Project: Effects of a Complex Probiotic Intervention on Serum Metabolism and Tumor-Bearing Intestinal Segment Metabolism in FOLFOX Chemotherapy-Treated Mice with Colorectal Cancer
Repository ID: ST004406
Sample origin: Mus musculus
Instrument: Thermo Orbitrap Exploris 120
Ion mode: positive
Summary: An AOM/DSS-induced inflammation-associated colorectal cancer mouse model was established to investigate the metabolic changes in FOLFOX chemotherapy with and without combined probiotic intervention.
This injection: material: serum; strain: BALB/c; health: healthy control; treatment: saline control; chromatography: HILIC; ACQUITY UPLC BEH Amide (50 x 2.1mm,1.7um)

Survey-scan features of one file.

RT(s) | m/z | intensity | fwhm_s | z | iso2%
182 | 429.887 | 4.9e5 | 3 | - | -
182 | 256.982 | 3.7e5 | 3 | - | -
182 | 257.993 | 3.3e5 | 3 | - | -
182 | 347.941 | 3.0e5 | 3 | - | -
182 | 527.866 | 2.3e5 | 3 | - | -
182 | 429.086 | 2.2e5 | 3 | - | -
182 | 182.058 | 2.0e5 | 5 | - | -
182 | 293.973 | 1.9e5 | 3 | - | -
182 | 249.964 | 1.7e5 | 5 | - | -
182 | 492.882 | 1.7e5 | 4 | - | -
182 | 201.934 | 1.3e5 | 6 | - | -
182 | 313.900 | 1.3e5 | 6 | - | -
182 | 411.877 | 1.2e5 | 5 | - | -
182 | 114.893 | 8.7e4 | 5 | - | -
182 | 764.738 | 2.5e6 | 3 | - | -
182 | 724.803 | 2.5e6 | 2 | 1 | 53
182 | 486.838 | 2.1e6 | 3 | 1 | 48
182 | 428.796 | 1.6e6 | 4 | 1 | 49
182 | 389.952 | 1.5e6 | 3 | 1 | 32
182 | 316.920 | 1.5e6 | 5 | 1 | 24
182 | 584.815 | 1.4e6 | 3 | - | -
182 | 392.907 | 1.3e6 | 5 | 1 | 24
182 | 628.801 | 1.3e6 | 3 | 1 | 28
182 | 218.943 | 1.2e6 | 5 | - | -
182 | 862.715 | 1.1e6 | 3 | - | -
182 | 864.705 | 1.1e6 | 2 | - | -
182 | 608.719 | 1.0e6 | 3 | - | -
182 | 414.897 | 9.4e5 | 3 | - | -
182 | 493.075 | 9.0e5 | 3 | - | -
182 | 526.773 | 8.9e5 | 3 | - | -
182 | 532.846 | 8.6e5 | 3 | - | -
182 | 630.783 | 7.4e5 | 3 | - | -
182 | 512.874 | 7.2e5 | 3 | - | -
182 | 804.673 | 7.0e5 | 3 | - | -
182 | 806.655 | 6.7e5 | 3 | - | -
182 | 706.696 | 6.6e5 | 3 | - | -
182 | 238.913 | 5.9e5 | 3 | - | -
182 | 964.660 | 5.8e5 | 3 | - | -
182 | 510.742 | 5.5e5 | 4 | - | -
182 | 487.930 | 5.4e5 | 3 | - | -
182 | 274.852 | 5.3e5 | 4 | - | -
182 | 166.951 | 5.3e5 | 5 | - | -
182 | 570.761 | 5.1e5 | 4 | 1 | 50
182 | 610.852 | 4.9e5 | 3 | - | -
182 | 474.803 | 4.8e5 | 3 | - | -
182 | 585.908 | 4.6e5 | 3 | - | -
182 | 490.884 | 4.6e5 | 5 | - | -
182 | 474.784 | 4.1e5 | 4 | - | -
182 | 454.833 | 4.0e5 | 4 | - | -
182 | 237.892 | 3.5e5 | 4 | - | -
182 | 194.905 | 3.4e5 | 3 | - | -
182 | 356.856 | 3.3e5 | 4 | - | -
182 | 722.728 | 3.2e5 | 3 | - | -
182 | 416.895 | 3.1e5 | 3 | - | -
182 | 632.762 | 3.0e5 | 4 | - | -
182 | 810.629 | 2.8e5 | 3 | - | -
182 | 588.861 | 2.7e5 | 3 | - | -
182 | 748.765 | 2.7e5 | 3 | - | -
182 | 514.873 | 2.7e5 | 3 | - | -
182 | 906.620 | 2.5e5 | 3 | - | -
182 | 374.809 | 2.4e5 | 4 | - | -
182 | 566.708 | 2.4e5 | 4 | - | -
182 | 334.872 | 2.1e5 | 3 | - | -
182 | 288.027 | 2.1e5 | 3 | - | -
182 | 473.782 | 2.1e5 | 3 | - | -
182 | 532.803 | 2.0e5 | 3 | - | -
182 | 433.846 | 1.9e5 | 3 | - | -
182 | 294.879 | 1.8e5 | 3 | - | -
182 | 378.927 | 1.8e5 | 5 | - | -
182 | 474.907 | 1.7e5 | 4 | - | -
182 | 489.928 | 1.5e5 | 3 | - | -
182 | 220.941 | 1.5e5 | 5 | - | -
182 | 456.831 | 1.5e5 | 4 | - | -
182 | 431.770 | 1.3e5 | 5 | - | -
182 | 293.858 | 1.2e5 | 4 | - | -
182 | 610.694 | 1.1e5 | 4 | - | -
182 | 375.804 | 1.1e5 | 4 | - | -
182 | 510.799 | 1.1e5 | 4 | - | -
183 | 628.825 | 2.7e6 | 3 | - | -
183 | 583.891 | 2.1e6 | 3 | - | -
183 | 395.098 | 2.0e6 | 3 | 1 | 15
183 | 289.959 | 1.8e6 | 3 | - | -
183 | 330.819 | 1.8e6 | 4 | - | -
183 | 485.914 | 1.6e6 | 3 | - | -
183 | 192.907 | 1.4e6 | 3 | - | -
183 | 681.868 | 1.4e6 | 3 | - | -
183 | 389.935 | 1.1e6 | 3 | - | -
183 | 336.890 | 1.1e6 | 3 | - | -
183 | 180.871 | 9.6e5 | 5 | - | -
183 | 205.998 | 9.1e5 | 3 | - | -
183 | 472.785 | 8.4e5 | 4 | - | -
183 | 668.737 | 8.1e5 | 3 | 1 | -
183 | 427.872 | 7.8e5 | 3 | - | -
183 | 591.053 | 7.4e5 | 3 | - | -
183 | 586.813 | 7.2e5 | 3 | - | -
183 | 624.750 | 6.9e5 | 3 | - | -
183 | 487.911 | 6.8e5 | 3 | - | -
183 | 130.086 | 6.3e5 | 4 | - | -
183 | 768.700 | 6.1e5 | 3 | - | -
183 | 345.926 | 6.0e5 | 3 | - | -
183 | 530.826 | 6.0e5 | 3 | 1 | 36
183 | 610.721 | 5.6e5 | 3 | - | -
183 | 525.849 | 5.4e5 | 3 | - | -
183 | 401.952 | 5.0e5 | 3 | - | -
183 | 721.803 | 4.8e5 | 3 | - | -
183 | 300.121 | 4.3e5 | 3 | - | -
183 | 808.642 | 4.3e5 | 3 | - | -
183 | 434.867 | 4.2e5 | 3 | - | -
183 | 247.949 | 4.0e5 | 3 | - | -
183 | 291.958 | 3.9e5 | 3 | - | -
183 | 541.881 | 3.8e5 | 3 | - | -
183 | 140.936 | 3.5e5 | 4 | - | -
183 | 388.861 | 3.3e5 | 3 | - | -
183 | 650.787 | 3.3e5 | 3 | - | -
183 | 552.810 | 3.3e5 | 3 | - | -
183 | 429.870 | 3.2e5 | 2 | - | -
183 | 274.910 | 3.1e5 | 5 | - | -
183 | 376.825 | 3.0e5 | 3 | - | -
183 | 112.896 | 2.8e5 | 5 | - | -
183 | 318.878 | 2.8e5 | 3 | - | -
183 | 632.789 | 2.8e5 | 3 | - | -
183 | 512.741 | 2.5e5 | 4 | - | -
183 | 385.861 | 2.1e5 | 3 | - | -
183 | 443.903 | 2.0e5 | 3 | - | -
183 | 296.927 | 1.8e5 | 6 | - | -
183 | 335.868 | 1.8e5 | 4 | - | -
183 | 303.975 | 1.7e5 | 3 | - | -
183 | 77.927 | 1.5e5 | 4 | - | -
183 | 572.884 | 1.4e5 | 4 | - | -
183 | 362.905 | 1.3e5 | 3 | - | -
183 | 208.014 | 1.3e5 | 5 | - | -
183 | 220.901 | 1.2e5 | 3 | - | -
183 | 432.792 | 1.1e5 | 4 | - | -
183 | 591.387 | 9.9e4 | 7 | - | -
183 | 334.920 | 9.1e4 | 7 | - | -
183 | 96.928 | 2.4e6 | 6 | - | -
183 | 84.911 | 1.5e6 | 4 | - | -
183 | 412.765 | 1.3e6 | 5 | - | -
183 | 766.719 | 7.2e5 | 4 | 1 | -
183 | 86.909 | 6.7e5 | 4 | - | -
183 | 414.763 | 5.6e5 | 5 | - | -
183 | 139.915 | 5.4e5 | 7 | - | -
183 | 670.720 | 3.4e5 | 4 | - | -
183 | 394.103 | 2.7e5 | 4 | - | -
183 | 474.765 | 2.6e5 | 4 | - | -
183 | 371.962 | 2.3e5 | 3 | - | -
183 | 572.740 | 2.2e5 | 4 | - | -
183 | 225.970 | 2.0e5 | 5 | - | -
183 | 468.731 | 1.7e5 | 5 | - | -
183 | 276.850 | 1.7e5 | 4 | - | -
183 | 122.924 | 1.7e5 | 4 | - | -
183 | 672.698 | 1.5e5 | 4 | - | -
183 | 534.296 | 1.4e5 | 5 | - | -
183 | 512.720 | 1.4e5 | 5 | - | -
183 | 772.659 | 1.2e5 | 4 | - | -
183 | 476.763 | 1.0e5 | 4 | - | -
183 | 416.761 | 1.0e5 | 5 | - | -
183 | 178.863 | 8.7e4 | 5 | - | -
183 | 358.854 | 8.3e4 | 4 | - | -
184 | 314.788 | 2.1e6 | 6 | - | -
184 | 316.786 | 8.2e5 | 6 | - | -
184 | 232.842 | 8.1e5 | 7 | - | -
184 | 156.042 | 5.8e5 | 6 | - | -
184 | 396.791 | 1.6e5 | 6 | - | -
184 | 376.788 | 1.5e5 | 3 | - | -
184 | 195.881 | 1.5e5 | 8 | - | -
184 | 162.899 | 1.5e5 | 8 | - | -
184 | 574.717 | 1.5e5 | 5 | - | -
184 | 634.741 | 1.4e5 | 4 | - | -
184 | 674.675 | 1.4e5 | 6 | - | -
184 | 550.677 | 1.3e5 | 6 | - | -
184 | 176.008 | 1.1e5 | 3 | - | -
184 | 547.361 | 7.5e4 | 4 | - | -
185 | 160.901 | 9.7e5 | 9 | - | -
185 | 370.754 | 8.8e5 | 4 | - | -
185 | 372.752 | 3.5e5 | 4 | - | -
185 | 414.744 | 3.2e5 | 6 | - | -
185 | 514.700 | 3.1e5 | 6 | - | -
185 | 452.700 | 2.9e5 | 4 | - | -
185 | 234.840 | 2.7e5 | 6 | - | -
185 | 576.698 | 2.4e5 | 3 | - | -
185 | 415.739 | 2.1e5 | 8 | - | -
185 | 638.699 | 1.8e5 | 4 | - | -
185 | 476.744 | 1.6e5 | 6 | - | -
185 | 676.655 | 1.6e5 | 2 | - | -
185 | 416.742 | 1.6e5 | 6 | - | -
185 | 516.698 | 1.5e5 | 3 | - | -
185 | 678.654 | 1.4e5 | 2 | - | -
185 | 382.272 | 1.4e5 | 12 | - | -
185 | 578.698 | 1.3e5 | 3 | - | -
185 | 640.698 | 1.3e5 | 2 | - | -
185 | 318.783 | 1.3e5 | 6 | - | -
185 | 276.832 | 1.3e5 | 4 | - | -
185 | 432.841 | 1.2e5 | 4 | - | -
185 | 184.133 | 1.1e5 | 3 | - | -
185 | 333.793 | 1.0e5 | 4 | - | -
185 | 417.737 | 8.6e4 | 4 | - | -
185 | 277.827 | 7.0e4 | 4 | - | -
185 | 365.158 | 5.8e4 | 5 | - | -
186 | 102.091 | 1.4e6 | 9 | - | -
